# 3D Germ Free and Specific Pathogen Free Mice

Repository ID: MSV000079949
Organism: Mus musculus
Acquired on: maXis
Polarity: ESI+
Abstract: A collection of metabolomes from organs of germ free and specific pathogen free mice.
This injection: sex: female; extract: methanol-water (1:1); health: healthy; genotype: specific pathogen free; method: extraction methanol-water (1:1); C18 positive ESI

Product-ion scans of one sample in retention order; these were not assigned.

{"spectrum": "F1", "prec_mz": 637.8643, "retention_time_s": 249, "msms": {"86.0950": 40,"120.0811": 25,"157.0970": 15,"159.0739": 17,"171.1071": 15,"175.1234": 15,"185.1272": 16,"199.1454": 26,"199.1794": 20,"201.1185": 19,"211.1441": 21,"217.1242": 15,"227.1744": 100,"236.0992": 15,"317.1880": 17,"326.2454": 23,"327.2417": 20,"375.2057": 15,"425.3120": 24,"446.2612": 15,"583.4526": 18,"590.3018": 16}}

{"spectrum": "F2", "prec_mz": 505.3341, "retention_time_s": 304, "msms": {"103.0587": 11,"112.0851": 12,"120.0820": 17,"137.0837": 11,"137.1000": 11,"173.1314": 10,"199.1031": 12,"200.1507": 10,"201.1591": 13,"215.0826": 10,"221.0768": 9,"231.0982": 9,"237.1201": 11,"252.1008": 10,"345.2516": 10,"353.2529": 9,"355.2668": 11,"380.2162": 9,"380.9763": 10,"403.1297": 10,"437.2074": 9,"505.3322": 100}}

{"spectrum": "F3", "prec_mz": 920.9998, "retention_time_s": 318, "msms": {"162.0816": 50,"187.1106": 56,"263.1412": 48,"284.2016": 71,"369.2858": 49,"391.2836": 75,"397.2747": 46,"431.2769": 100,"432.3542": 46,"469.2128": 47,"479.5342": 51,"494.3427": 53,"497.2329": 50,"508.2508": 45,"511.3117": 61,"511.8018": 51,"698.8734": 57,"722.8566": 74,"729.3309": 50,"909.4719": 47,"918.5398": 80,"921.0071": 80}}

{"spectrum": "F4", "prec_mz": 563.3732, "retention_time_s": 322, "msms": {"121.0964": 13,"136.9163": 15,"161.1794": 14,"170.0867": 17,"173.1308": 14,"174.8798": 15,"185.1308": 16,"216.1424": 16,"227.1927": 14,"239.0406": 14,"249.1178": 16,"249.1806": 16,"265.1526": 17,"313.0946": 14,"328.1679": 14,"329.1806": 16,"360.8412": 14,"395.4837": 17,"404.6602": 17,"431.3008": 15,"458.2585": 19,"563.3770": 100}}

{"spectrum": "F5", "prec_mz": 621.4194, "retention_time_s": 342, "msms": {"96.9154": 10,"129.1061": 11,"202.0846": 10,"212.8929": 10,"216.8031": 9,"217.1545": 10,"269.2009": 13,"321.0727": 12,"348.9069": 9,"360.0483": 13,"375.0976": 13,"431.7257": 10,"441.2109": 10,"448.2830": 12,"450.1832": 11,"475.1732": 13,"480.2609": 10,"504.3007": 10,"508.7836": 10,"526.1836": 10,"603.3339": 10,"621.4163": 100}}

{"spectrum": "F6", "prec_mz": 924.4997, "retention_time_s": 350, "msms": {"252.1483": 5,"334.1691": 5,"348.9330": 8,"358.2741": 6,"492.2936": 6,"507.2470": 5,"531.3582": 6,"537.3779": 6,"541.3528": 6,"653.0881": 7,"709.3696": 7,"712.2845": 6,"727.3668": 7,"738.4744": 5,"742.1793": 6,"750.4064": 6,"781.0327": 7,"809.9503": 6,"844.4174": 7,"903.7671": 10,"922.0101": 100,"922.2156": 7}}

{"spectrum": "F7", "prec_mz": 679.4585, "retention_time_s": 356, "msms": {"104.0499": 14,"129.1039": 12,"132.0797": 14,"146.8308": 13,"151.0128": 13,"160.9069": 13,"203.0948": 17,"207.0487": 13,"287.1889": 13,"290.9742": 18,"336.2071": 14,"379.2363": 15,"393.9866": 13,"396.7217": 16,"408.2548": 13,"468.1709": 13,"471.2125": 18,"567.2980": 13,"581.2265": 13,"587.2614": 14,"618.2244": 12,"679.4587": 100}}

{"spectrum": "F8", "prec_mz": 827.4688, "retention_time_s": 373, "msms": {"184.9330": 9,"185.0574": 8,"199.0636": 8,"201.0909": 8,"266.2603": 10,"287.1346": 8,"301.0732": 9,"324.2109": 9,"399.3148": 10,"437.1928": 100,"438.1967": 24,"439.2020": 10,"460.7332": 12,"524.2560": 9,"569.2353": 11,"571.0817": 9,"585.4314": 11,"600.3342": 8,"620.1031": 9,"670.2162": 10,"721.1014": 11,"775.9898": 11}}

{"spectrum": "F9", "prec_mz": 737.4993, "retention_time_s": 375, "msms": {"86.0952": 15,"99.0207": 12,"141.1043": 15,"151.0067": 12,"198.0863": 14,"213.1629": 11,"227.1805": 13,"244.1292": 12,"251.1612": 11,"256.1125": 11,"264.0919": 11,"298.9148": 11,"350.2747": 11,"385.2486": 12,"394.2549": 11,"437.1944": 15,"439.1979": 14,"454.1525": 12,"533.1697": 12,"648.1293": 11,"683.0905": 12,"737.4982": 100}}

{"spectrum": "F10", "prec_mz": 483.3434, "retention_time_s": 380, "msms": {"98.9854": 14,"106.0487": 8,"109.1048": 9,"111.1213": 10,"123.0435": 12,"123.1151": 9,"137.1304": 8,"138.1355": 10,"150.0959": 9,"155.0037": 14,"158.9888": 10,"161.0936": 8,"184.0586": 13,"217.1928": 11,"299.2600": 32,"300.2588": 18,"312.2512": 16,"325.0174": 9,"341.2451": 9,"345.2262": 8,"461.1781": 8,"483.3433": 100}}

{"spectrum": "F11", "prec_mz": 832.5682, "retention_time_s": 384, "msms": {"129.1105": 3,"198.0496": 4,"212.1451": 3,"227.1263": 3,"268.2627": 4,"299.2571": 57,"300.2605": 7,"357.2856": 3,"379.2255": 4,"422.2642": 28,"423.2718": 6,"437.1906": 15,"438.1986": 6,"440.2748": 100,"441.2767": 24,"442.2735": 4}}

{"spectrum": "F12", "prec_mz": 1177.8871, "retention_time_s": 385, "msms": {"104.1027": 4,"151.1497": 4,"177.1599": 5,"246.0961": 5,"339.2716": 7,"357.2771": 100,"358.2806": 37,"359.2700": 6,"375.2889": 41,"376.2890": 23,"377.2982": 5,"393.2972": 12,"516.3085": 5,"767.5863": 9,"768.5779": 9,"776.8995": 4,"782.4390": 5,"785.5953": 84,"786.5936": 45,"787.5981": 10,"787.6760": 5,"1079.0294": 4}}

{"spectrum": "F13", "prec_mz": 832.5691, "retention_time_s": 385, "msms": {"129.1000": 4,"147.0790": 5,"204.8009": 5,"216.0615": 6,"244.1292": 5,"248.1586": 4,"299.2576": 41,"300.2632": 9,"300.3153": 4,"308.1198": 5,"396.2310": 4,"422.2656": 20,"423.2724": 6,"428.2511": 4,"437.1907": 39,"438.1944": 13,"440.2758": 100,"441.2777": 31,"442.2855": 7,"444.2576": 5,"449.2729": 4,"571.2869": 5}}

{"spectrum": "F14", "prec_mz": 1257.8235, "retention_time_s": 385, "msms": {"421.0539": 3,"453.3312": 3,"471.2333": 4,"471.2938": 4,"472.2182": 4,"473.2399": 100,"474.2444": 28,"474.3309": 4,"475.2389": 19,"476.3181": 3,"524.3115": 4,"524.4208": 4,"823.5108": 3,"829.5541": 12,"830.5639": 4,"864.5455": 4,"865.5275": 38,"866.5356": 20,"867.5384": 12,"868.5392": 7,"869.5128": 3,"928.3865": 4}}

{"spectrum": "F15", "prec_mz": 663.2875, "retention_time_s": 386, "msms": {"98.9833": 7,"121.1031": 7,"122.1070": 7,"135.1127": 11,"155.0108": 23,"173.0233": 12,"189.1693": 6,"209.0877": 7,"215.0509": 7,"229.0508": 15,"235.1709": 8,"247.0538": 9,"258.1306": 8,"267.1571": 6,"291.0044": 11,"321.1267": 6,"337.2726": 100,"337.7256": 7,"338.2783": 25,"339.2830": 12,"413.2511": 7,"572.1765": 6}}

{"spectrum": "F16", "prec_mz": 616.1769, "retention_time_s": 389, "msms": {"154.0795": 10,"154.9468": 11,"159.0866": 12,"191.1786": 10,"208.0771": 10,"222.9342": 13,"279.1445": 13,"287.0511": 12,"317.2555": 12,"329.2024": 13,"444.1853": 14,"447.2454": 10,"471.2043": 10,"484.9254": 11,"493.3577": 10,"536.3882": 12,"555.1536": 10,"557.1644": 21,"569.3505": 15,"613.4007": 10,"614.1890": 24,"616.1768": 100}}

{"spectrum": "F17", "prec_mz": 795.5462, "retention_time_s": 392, "msms": {"104.1069": 10,"129.1064": 10,"164.9797": 10,"260.9135": 8,"277.1522": 11,"309.2307": 9,"311.2475": 8,"348.1876": 13,"385.2531": 11,"436.9506": 9,"439.4056": 10,"454.7168": 9,"459.2382": 8,"462.1951": 9,"483.3117": 9,"506.2544": 9,"509.1493": 12,"527.2581": 9,"536.1445": 10,"548.9141": 9,"778.4028": 10,"795.5387": 100}}

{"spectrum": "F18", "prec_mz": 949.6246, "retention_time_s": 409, "msms": {"104.1068": 14,"184.0758": 6,"247.0889": 6,"372.3198": 6,"395.2980": 5,"437.2953": 6,"457.3688": 6,"459.2431": 11,"478.3317": 11,"479.1774": 5,"481.4384": 5,"496.3398": 100,"496.4052": 8,"497.3441": 17,"497.4211": 5,"498.3411": 11,"511.9683": 5,"518.3206": 16,"519.3214": 5,"534.2770": 6,"537.3461": 6,"838.4328": 6}}

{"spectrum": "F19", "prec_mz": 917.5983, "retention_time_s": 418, "msms": {"104.1054": 12,"184.0694": 12,"198.0469": 21,"216.0719": 14,"339.2878": 17,"339.3816": 13,"350.3228": 11,"438.2940": 46,"439.3011": 22,"477.3246": 11,"480.3058": 44,"481.3052": 24,"481.3425": 12,"482.2569": 46,"482.3605": 100,"483.2568": 26,"483.3629": 18,"483.4460": 12,"504.3540": 15,"544.3353": 16,"546.3389": 13,"901.9981": 13}}

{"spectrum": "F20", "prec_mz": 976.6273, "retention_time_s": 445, "msms": {"88.0385": 6,"139.0482": 8,"160.8263": 7,"198.0500": 6,"282.8766": 7,"298.7707": 6,"341.3043": 22,"342.3029": 9,"421.2579": 5,"464.3109": 24,"468.0035": 7,"482.3226": 100,"483.3303": 18,"519.7699": 6,"524.3072": 6,"526.3802": 6,"535.1962": 6,"539.2709": 8,"573.2321": 5,"597.2291": 7,"597.3000": 7,"598.2137": 10}}

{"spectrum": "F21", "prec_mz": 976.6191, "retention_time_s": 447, "msms": {"104.1057": 12,"134.9184": 11,"158.0974": 12,"217.0694": 11,"263.1395": 11,"325.1602": 12,"341.3017": 25,"391.1426": 12,"461.3694": 13,"464.3123": 14,"465.3122": 26,"480.3347": 15,"480.5177": 12,"481.0494": 12,"482.3235": 100,"483.3289": 37,"504.3094": 12,"524.3701": 14,"539.2571": 13,"597.2289": 12,"598.2441": 11,"831.4639": 14}}

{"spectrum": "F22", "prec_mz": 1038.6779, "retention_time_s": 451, "msms": {"104.1067": 27,"105.1094": 14,"184.0746": 15,"187.1131": 11,"215.1380": 14,"287.1989": 12,"341.1089": 9,"410.1044": 9,"487.2783": 15,"488.2813": 11,"516.3173": 9,"524.3666": 16,"525.3724": 16,"539.2576": 13,"546.3525": 100,"546.4661": 11,"547.3523": 25,"548.3751": 15,"584.1102": 11,"624.3136": 10,"710.2432": 11,"1007.5447": 12}}

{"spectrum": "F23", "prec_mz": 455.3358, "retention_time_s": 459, "msms": {"89.0543": 9,"115.0368": 20,"156.0052": 11,"161.1315": 9,"164.0337": 8,"167.0645": 9,"173.1374": 9,"177.1348": 8,"179.1006": 9,"189.0571": 9,"189.1680": 8,"201.1699": 14,"235.2053": 7,"256.2783": 8,"271.0931": 8,"301.1326": 9,"305.2307": 7,"323.3461": 8,"339.2249": 9,"360.2036": 7,"453.2596": 8,"455.3327": 100}}

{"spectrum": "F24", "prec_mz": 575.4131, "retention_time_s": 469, "msms": {"124.9993": 10,"145.0874": 14,"151.1498": 14,"160.1137": 15,"183.1186": 14,"184.0709": 41,"229.0392": 12,"230.9112": 11,"247.0452": 13,"265.0428": 46,"266.0396": 11,"306.1342": 16,"313.2764": 14,"314.2762": 16,"349.2341": 11,"387.2531": 14,"401.1530": 12,"441.2908": 12,"444.2480": 13,"477.2409": 11,"518.3207": 12,"575.4102": 100}}

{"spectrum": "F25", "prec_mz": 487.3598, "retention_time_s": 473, "msms": {"110.0710": 18,"155.0830": 13,"173.1257": 14,"187.0291": 14,"191.0247": 12,"205.1028": 11,"211.1508": 15,"229.1139": 14,"260.0344": 10,"271.1750": 12,"288.1569": 14,"289.1870": 13,"321.2692": 12,"326.2193": 12,"347.2349": 11,"361.9790": 13,"407.6812": 11,"427.1375": 17,"429.2148": 12,"445.2670": 13,"485.4359": 12,"487.3586": 100}}

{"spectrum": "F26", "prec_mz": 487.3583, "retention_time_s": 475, "msms": {"117.0900": 12,"129.0726": 13,"135.0043": 26,"149.1381": 11,"151.9821": 8,"161.0964": 11,"171.0788": 11,"172.0813": 9,"173.8695": 13,"182.9791": 8,"207.1436": 11,"229.0876": 9,"261.0710": 9,"272.1713": 13,"324.1155": 10,"331.2076": 10,"343.2426": 9,"427.3352": 11,"428.2068": 9,"485.3201": 9,"485.3770": 9,"487.3626": 100}}

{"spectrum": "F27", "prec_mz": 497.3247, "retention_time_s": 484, "msms": {"90.0531": 14,"97.1015": 15,"98.9831": 26,"104.1088": 27,"118.0273": 13,"121.1073": 11,"137.0024": 15,"155.0096": 100,"156.0126": 12,"161.0129": 11,"184.0734": 28,"211.0987": 18,"217.2661": 11,"229.0431": 23,"231.0169": 12,"245.0776": 14,"259.1726": 11,"309.1641": 11,"318.2404": 14,"325.1787": 11,"331.1202": 11,"495.4084": 15}}

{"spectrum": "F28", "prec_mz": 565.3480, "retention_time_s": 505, "msms": {"87.0248": 12,"98.9831": 12,"101.1165": 10,"104.1067": 11,"112.9995": 17,"127.0410": 12,"131.0832": 13,"137.0146": 10,"145.0848": 100,"146.0874": 31,"146.8428": 11,"155.0150": 13,"191.1838": 13,"193.0243": 10,"211.0325": 18,"225.0544": 21,"281.0776": 10,"282.2014": 11,"290.2626": 10,"364.7635": 11,"447.2232": 12,"471.4153": 13}}

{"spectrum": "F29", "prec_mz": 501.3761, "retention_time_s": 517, "msms": {"123.1217": 9,"133.0984": 9,"156.0647": 10,"174.0160": 11,"176.0621": 11,"189.1582": 11,"206.1317": 9,"216.9302": 13,"225.9569": 9,"241.9167": 11,"251.1614": 9,"270.2459": 10,"311.2612": 10,"327.2935": 9,"386.2913": 10,"431.3173": 10,"449.2267": 10,"463.3134": 9,"470.7727": 10,"499.3409": 22,"499.3861": 10,"501.3742": 100}}

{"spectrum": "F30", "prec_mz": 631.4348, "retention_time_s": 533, "msms": {"117.0704": 17,"157.0994": 19,"184.8955": 14,"193.0824": 13,"284.2690": 18,"286.2801": 19,"313.2036": 13,"363.9820": 14,"365.2802": 13,"373.2023": 15,"387.2489": 13,"399.0812": 19,"400.7070": 15,"425.7946": 14,"477.1298": 14,"509.1831": 15,"511.1182": 14,"513.1876": 13,"563.0355": 21,"586.5295": 16,"621.3721": 14,"631.4359": 100}}

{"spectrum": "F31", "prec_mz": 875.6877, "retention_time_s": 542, "msms": {"100.0857": 6,"203.1740": 5,"274.1154": 5,"345.7985": 6,"365.2951": 5,"366.9814": 5,"415.8770": 5,"449.3384": 100,"449.3951": 11,"450.3427": 54,"451.3396": 13,"453.0854": 5,"461.1093": 5,"467.3459": 90,"467.4284": 5,"468.1449": 6,"468.3514": 52,"490.3695": 6,"537.3995": 13,"621.3766": 5,"630.7472": 5,"806.5478": 5}}

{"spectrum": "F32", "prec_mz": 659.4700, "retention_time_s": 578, "msms": {"155.1796": 9,"157.0324": 10,"162.9967": 11,"213.1051": 9,"227.1270": 10,"243.1769": 9,"261.1672": 9,"312.3110": 10,"335.2643": 9,"350.8485": 10,"369.1967": 10,"371.1588": 10,"379.2872": 10,"415.1121": 13,"427.4088": 12,"440.2019": 11,"495.2763": 26,"545.8864": 11,"561.2547": 10,"595.0388": 10,"607.4117": 11,"659.4653": 100}}

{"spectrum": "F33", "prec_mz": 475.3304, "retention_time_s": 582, "msms": {"121.1029": 11,"137.0093": 14,"174.1288": 14,"187.0969": 11,"201.1575": 11,"202.1186": 11,"226.9170": 11,"228.1314": 14,"229.1412": 10,"231.1558": 11,"242.1516": 16,"242.1919": 10,"243.1601": 28,"244.1707": 11,"257.2687": 13,"258.1836": 100,"259.1838": 26,"313.2739": 12,"333.1851": 10,"431.2181": 11,"472.3395": 17,"473.3006": 13}}

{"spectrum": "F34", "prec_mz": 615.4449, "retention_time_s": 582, "msms": {"83.0817": 86,"104.0723": 77,"120.9658": 77,"157.1219": 92,"205.1197": 97,"219.1482": 74,"224.8585": 100,"236.0900": 80,"247.0301": 82,"261.1797": 76,"283.2644": 80,"303.0879": 79,"312.1350": 89,"312.9152": 74,"315.2403": 79,"375.3213": 95,"386.2677": 89,"393.3202": 71,"479.0379": 74,"524.2888": 79,"555.3312": 77,"612.3914": 88}}

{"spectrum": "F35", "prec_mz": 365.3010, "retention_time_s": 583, "msms": {"124.1095": 65,"149.1377": 57,"151.0812": 53,"157.1019": 66,"166.1585": 97,"180.0834": 68,"183.1835": 78,"184.8954": 65,"197.0524": 94,"212.1019": 100,"227.1805": 88,"284.2923": 66,"288.1295": 62,"324.3216": 43,"349.3303": 81,"360.7541": 75,"363.1821": 79}}

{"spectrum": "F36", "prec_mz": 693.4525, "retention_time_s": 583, "msms": {"94.0638": 13,"102.0622": 11,"181.1547": 12,"190.8981": 13,"211.0910": 11,"228.1223": 13,"258.1174": 14,"296.8905": 11,"353.1527": 11,"355.2629": 14,"356.2826": 11,"437.2574": 11,"437.3821": 11,"483.3656": 13,"505.3495": 22,"506.3504": 16,"560.9100": 11,"611.0832": 12,"644.4451": 11,"649.4709": 12,"691.4637": 13,"693.4559": 100}}

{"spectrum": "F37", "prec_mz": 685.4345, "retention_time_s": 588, "msms": {"99.0879": 2,"132.1002": 3,"161.9600": 2,"184.8818": 2,"193.0850": 2,"198.9993": 3,"225.1476": 3,"233.1576": 2,"278.1353": 3,"285.8697": 2,"354.2779": 2,"367.9404": 2,"403.3692": 2,"457.2457": 3,"491.3235": 2,"500.3044": 3,"543.2411": 2,"553.3289": 3,"609.4133": 4,"624.8052": 2,"683.7261": 3,"685.4333": 100}}

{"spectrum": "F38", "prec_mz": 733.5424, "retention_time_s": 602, "msms": {"87.0417": 31,"146.9106": 18,"174.1317": 14,"176.1442": 14,"181.0508": 13,"184.0670": 11,"203.1292": 17,"226.8426": 14,"227.1571": 13,"284.8161": 12,"312.8735": 12,"314.0878": 12,"333.1349": 12,"338.2594": 13,"350.9790": 12,"402.9512": 12,"420.3126": 14,"423.2602": 16,"551.3389": 12,"688.4470": 13,"698.4487": 15,"733.5426": 100}}

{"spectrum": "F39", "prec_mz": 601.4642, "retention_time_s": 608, "msms": {"80.9180": 14,"87.0452": 15,"88.0739": 13,"111.1149": 19,"127.1463": 11,"132.0043": 13,"132.1003": 18,"156.0894": 11,"236.2091": 12,"249.0141": 12,"255.0606": 10,"274.9422": 11,"285.8060": 10,"296.9248": 12,"344.0376": 12,"388.7680": 11,"401.2681": 10,"463.1735": 13,"481.2679": 11,"538.4244": 14,"597.5668": 10,"601.4617": 100}}

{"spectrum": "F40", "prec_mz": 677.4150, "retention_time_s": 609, "msms": {"90.9760": 18,"95.9218": 20,"106.9512": 20,"154.9416": 20,"200.1676": 19,"211.0927": 23,"227.1295": 21,"376.3230": 18,"416.7654": 18,"439.2061": 26,"439.2506": 20,"488.3627": 17,"495.2657": 44,"496.2556": 33,"522.4921": 23,"551.3273": 98,"552.3333": 23,"558.4128": 17,"607.3911": 100,"608.3936": 30,"663.4520": 56,"677.4174": 73}}

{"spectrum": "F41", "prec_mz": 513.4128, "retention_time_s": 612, "msms": {"98.9140": 6,"165.0793": 6,"175.9885": 6,"190.9008": 5,"283.2571": 6,"284.2661": 5,"299.2179": 7,"303.3065": 6,"335.8543": 7,"343.1613": 7,"343.2239": 6,"354.8085": 7,"371.1665": 7,"378.3240": 6,"411.2776": 6,"440.1895": 6,"445.2295": 5,"469.3262": 7,"480.1182": 5,"506.8183": 6,"511.3925": 7,"513.4112": 100}}

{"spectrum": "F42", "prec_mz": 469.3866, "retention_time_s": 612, "msms": {"95.0828": 14,"109.9657": 9,"110.9853": 13,"134.0175": 13,"135.1128": 11,"213.1255": 9,"217.0349": 11,"247.8584": 8,"273.9680": 10,"284.8093": 12,"344.1121": 12,"373.9867": 8,"381.3536": 11,"390.3499": 11,"410.3227": 12,"411.3300": 8,"418.1838": 10,"452.3632": 10,"466.5253": 10,"467.3635": 9,"467.5011": 9,"469.3861": 100}}

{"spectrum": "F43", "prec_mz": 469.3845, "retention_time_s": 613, "msms": {"96.0854": 8,"109.1000": 9,"135.1125": 7,"171.7941": 7,"180.1746": 7,"183.0458": 6,"184.8792": 10,"192.0616": 8,"218.9245": 6,"233.0849": 6,"237.1081": 7,"250.8494": 6,"281.0338": 9,"284.8154": 17,"337.2576": 7,"341.2191": 6,"407.0146": 8,"421.2943": 6,"426.3935": 8,"467.3024": 7,"467.3625": 7,"469.3841": 100}}

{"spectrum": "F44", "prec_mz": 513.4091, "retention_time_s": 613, "msms": {"88.0701": 14,"133.0937": 10,"144.9388": 11,"183.0566": 11,"184.8868": 22,"184.9765": 12,"230.1564": 11,"256.2626": 10,"257.2718": 10,"258.1844": 11,"283.2542": 12,"286.2867": 10,"286.9935": 15,"345.1889": 10,"371.1581": 11,"408.7826": 11,"433.4167": 10,"451.1412": 12,"461.3015": 13,"467.3368": 10,"511.3269": 10,"513.4091": 100}}

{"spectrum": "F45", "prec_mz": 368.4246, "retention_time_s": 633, "msms": {"95.0845": 11,"122.8350": 6,"130.1358": 7,"134.0218": 5,"176.0593": 8,"198.8563": 10,"265.1265": 7,"268.2754": 7,"281.1671": 8,"283.1739": 7,"307.8160": 9,"309.1288": 7,"310.3287": 7,"324.2792": 8,"324.3247": 14,"324.8343": 6,"325.3254": 7,"327.2212": 9,"345.7837": 11,"349.3159": 9,"366.3179": 11,"368.4218": 100}}

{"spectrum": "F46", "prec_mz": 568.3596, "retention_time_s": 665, "msms": {"133.0388": 13,"138.0952": 15,"172.0786": 75,"173.0794": 13,"187.0535": 13,"206.8973": 13,"281.2907": 14,"282.2792": 47,"283.2816": 17,"299.3076": 14,"310.2547": 100,"310.3082": 29,"311.2563": 27,"327.3429": 20,"331.1107": 37,"333.1151": 14,"409.3275": 49,"410.3214": 30,"436.3386": 19,"438.3351": 14,"522.3760": 30,"568.3597": 71}}

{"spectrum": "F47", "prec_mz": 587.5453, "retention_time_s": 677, "msms": {"82.0664": 8,"84.9254": 9,"124.0872": 8,"134.0332": 7,"135.0020": 10,"142.9377": 11,"151.0322": 8,"151.1080": 7,"269.0670": 8,"275.9184": 7,"284.1714": 7,"349.1777": 8,"373.2440": 8,"378.3538": 7,"387.2356": 9,"410.3214": 7,"482.6769": 8,"540.0810": 9,"584.4652": 7,"585.4674": 8,"585.7587": 8,"587.5438": 100}}

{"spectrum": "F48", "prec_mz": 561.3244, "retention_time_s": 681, "msms": {"118.9687": 8,"124.0876": 10,"135.0042": 8,"167.0389": 9,"184.9768": 9,"190.9670": 9,"198.8595": 8,"251.0923": 11,"299.3175": 9,"310.3168": 11,"314.0347": 11,"336.0108": 10,"371.2429": 9,"425.2580": 10,"461.0760": 12,"505.3333": 9,"515.3231": 8,"515.4828": 9,"527.0513": 12,"559.3844": 36,"559.5163": 100,"561.3276": 45}}

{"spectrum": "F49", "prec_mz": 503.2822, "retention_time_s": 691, "msms": {"111.0814": 17,"139.0363": 17,"175.0321": 16,"188.9530": 13,"193.9976": 15,"208.8976": 18,"249.1583": 16,"261.0735": 13,"274.9981": 17,"294.0680": 15,"294.8184": 13,"306.9134": 18,"331.1379": 13,"338.0940": 15,"353.2236": 15,"403.2215": 19,"411.2887": 18,"458.2692": 25,"485.3932": 17,"501.3322": 17,"501.3465": 20,"503.2800": 100}}

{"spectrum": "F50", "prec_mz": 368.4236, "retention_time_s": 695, "msms": {"111.0418": 9,"166.0947": 7,"175.0035": 11,"176.0649": 8,"183.1833": 7,"184.1720": 9,"191.2198": 9,"225.7509": 8,"231.1681": 8,"242.1179": 7,"265.2597": 8,"303.1444": 7,"304.3562": 9,"312.1248": 7,"324.3201": 32,"324.3836": 10,"325.3340": 9,"325.3725": 8,"350.3124": 7,"352.1789": 7,"358.2143": 9,"368.4212": 100}}

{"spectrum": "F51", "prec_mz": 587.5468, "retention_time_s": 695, "msms": {"134.9857": 13,"135.0041": 11,"158.9613": 9,"162.9509": 14,"191.0659": 9,"205.0430": 9,"216.9208": 9,"216.9704": 12,"217.0787": 13,"226.9520": 17,"247.8865": 13,"249.1086": 10,"284.3028": 10,"299.8198": 10,"319.2201": 9,"331.9131": 11,"379.1942": 11,"447.0136": 11,"456.0250": 11,"529.0245": 10,"534.9437": 11,"587.5464": 100}}

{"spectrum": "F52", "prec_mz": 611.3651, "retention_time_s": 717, "msms": {"154.0685": 100,"155.0752": 21,"172.0809": 52,"173.0835": 27,"174.0876": 20,"226.1103": 19,"253.0974": 20,"271.0936": 53,"317.2072": 20,"336.2715": 94,"344.7698": 20,"347.0928": 57,"348.0900": 39,"349.1024": 23,"381.2972": 47,"435.3437": 74,"534.3611": 26,"535.3677": 21,"545.2708": 20,"565.3663": 22,"609.3206": 21,"609.4303": 21}}

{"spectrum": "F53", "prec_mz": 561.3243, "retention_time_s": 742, "msms": {"157.0899": 13,"195.0935": 13,"210.8971": 11,"220.9610": 12,"222.9139": 12,"224.8145": 12,"271.0969": 12,"271.1296": 11,"281.0581": 11,"281.2914": 14,"309.3256": 11,"332.9720": 11,"359.1599": 11,"390.7865": 11,"457.2856": 11,"501.4095": 12,"516.3181": 18,"541.3776": 13,"559.3752": 56,"559.4397": 11,"559.5173": 62,"561.3248": 100}}

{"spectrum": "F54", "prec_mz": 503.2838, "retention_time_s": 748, "msms": {"90.9784": 11,"148.0022": 14,"150.1575": 10,"176.0709": 10,"181.9458": 9,"184.8849": 9,"209.0800": 12,"231.0331": 10,"233.0346": 10,"256.0630": 9,"270.9732": 10,"292.9255": 9,"300.7959": 11,"336.1288": 10,"375.2539": 10,"398.7895": 10,"411.2791": 9,"457.2768": 15,"460.1649": 11,"475.3233": 11,"501.3809": 20,"503.2895": 100}}

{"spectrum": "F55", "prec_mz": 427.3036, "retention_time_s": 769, "msms": {"133.9837": 12,"147.9831": 13,"158.9639": 17,"162.9950": 24,"174.0539": 13,"195.1193": 11,"223.0900": 11,"226.9468": 12,"239.1559": 13,"242.0296": 14,"245.1912": 13,"290.9642": 12,"309.8585": 15,"311.2953": 13,"324.3282": 12,"357.1396": 12,"371.1597": 21,"381.2663": 12,"387.3728": 11,"412.1711": 11,"425.3179": 11,"427.3052": 100}}

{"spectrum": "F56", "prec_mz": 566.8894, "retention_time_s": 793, "msms": {"90.9772": 14,"104.1028": 9,"158.9617": 33,"189.0189": 9,"224.0130": 8,"225.0287": 7,"226.9498": 100,"227.9521": 14,"228.9670": 6,"242.2942": 7,"245.9966": 8,"257.0075": 7,"294.9247": 7,"297.2541": 8,"299.1833": 8,"314.8701": 6,"362.9229": 8,"399.1570": 6,"430.9213": 6,"487.3141": 7,"502.9142": 9,"564.4000": 7}}
